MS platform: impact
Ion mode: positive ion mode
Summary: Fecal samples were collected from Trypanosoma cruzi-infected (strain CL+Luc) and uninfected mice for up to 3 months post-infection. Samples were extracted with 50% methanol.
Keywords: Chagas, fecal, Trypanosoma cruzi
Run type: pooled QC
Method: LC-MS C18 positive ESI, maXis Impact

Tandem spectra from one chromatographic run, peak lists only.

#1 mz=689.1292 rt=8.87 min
87.0494 : 25
115.0814 : 25
117.0958 : 68
133.0900 : 55
175.1369 : 38
177.1160 : 48
233.1791 : 28
629.7478 : 28
685.9711 : 26
686.0910 : 26
686.4371 : 28
687.0814 : 69
687.4134 : 72
689.1190 : 1000

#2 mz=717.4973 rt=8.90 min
87.0503 : 437
99.0845 : 405
108.0903 : 407
115.0813 : 603
117.0606 : 580
117.0959 : 1000
157.1259 : 468
175.1362 : 584
306.2816 : 496
389.2198 : 366
389.2560 : 416
447.2576 : 468
563.3472 : 543
659.4280 : 377

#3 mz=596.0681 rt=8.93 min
87.0509 : 38
99.0852 : 20
117.0969 : 47
133.0897 : 34
157.1289 : 21
175.1373 : 50
233.1770 : 35
389.2566 : 59
393.2116 : 30
447.2925 : 24
505.3328 : 27
506.3253 : 21
563.3743 : 23
596.0602 : 1000

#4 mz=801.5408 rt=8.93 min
87.0485 : 305
99.0843 : 437
108.0898 : 415
115.0798 : 328
117.0947 : 1000
131.0737 : 326
157.1052 : 358
157.1261 : 710
175.1364 : 959
186.1282 : 403
233.1787 : 576
389.2493 : 466
419.2254 : 326
709.4360 : 343

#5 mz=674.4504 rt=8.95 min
87.0485 : 33
115.0799 : 34
117.0954 : 69
133.0904 : 38
157.1290 : 46
175.1389 : 40
615.0838 : 46
670.9573 : 161
671.2119 : 30
671.4622 : 135
671.9627 : 45
672.4122 : 40
672.7455 : 49
674.4435 : 1000

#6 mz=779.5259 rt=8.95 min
99.0849 : 17
108.0897 : 35
115.0804 : 18
117.0947 : 47
133.0915 : 12
137.1125 : 24
157.1248 : 13
175.1361 : 38
186.1285 : 12
233.1789 : 23
389.2540 : 16
447.2962 : 16
776.5003 : 15
779.5171 : 1000

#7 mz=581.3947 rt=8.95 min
87.0471 : 44
115.0789 : 52
117.0964 : 70
175.1373 : 60
284.1232 : 34
286.1342 : 45
299.1426 : 1000
300.1455 : 63
313.1989 : 55
331.2080 : 35
389.2484 : 43
447.2910 : 41
505.3428 : 37

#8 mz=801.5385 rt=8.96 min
99.0858 : 29
100.0879 : 13
108.0912 : 24
117.0959 : 53
157.1252 : 25
175.1363 : 53
191.1301 : 15
233.1771 : 19
447.2949 : 17
505.3329 : 22
621.4193 : 19
744.8433 : 16
752.4916 : 19
801.5282 : 1000

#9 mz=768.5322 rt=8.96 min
103.0438 : 102
115.0812 : 111
117.0959 : 244
157.1263 : 101
175.1362 : 152
433.2379 : 100
491.2819 : 139
549.3227 : 167
607.3705 : 121
665.4119 : 133
723.4514 : 177
765.5147 : 320
766.0145 : 282
766.8340 : 1000

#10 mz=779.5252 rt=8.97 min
87.0468 : 14
99.0861 : 17
103.0442 : 18
108.0902 : 19
115.0800 : 25
117.0947 : 53
157.1259 : 18
175.1365 : 32
186.1268 : 19
233.1777 : 18
313.1993 : 18
447.2940 : 18
505.3381 : 15
779.5170 : 1000

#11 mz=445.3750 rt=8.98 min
137.0997 : 76
149.0987 : 103
164.0867 : 75
165.0947 : 1000
166.0989 : 206
177.0934 : 93
191.1143 : 117
203.1140 : 70
205.1251 : 218
219.1414 : 57
427.3592 : 71
428.3677 : 245
429.3667 : 62
443.3018 : 89

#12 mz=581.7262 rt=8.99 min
117.0967 : 40
299.1429 : 1000
300.1441 : 74
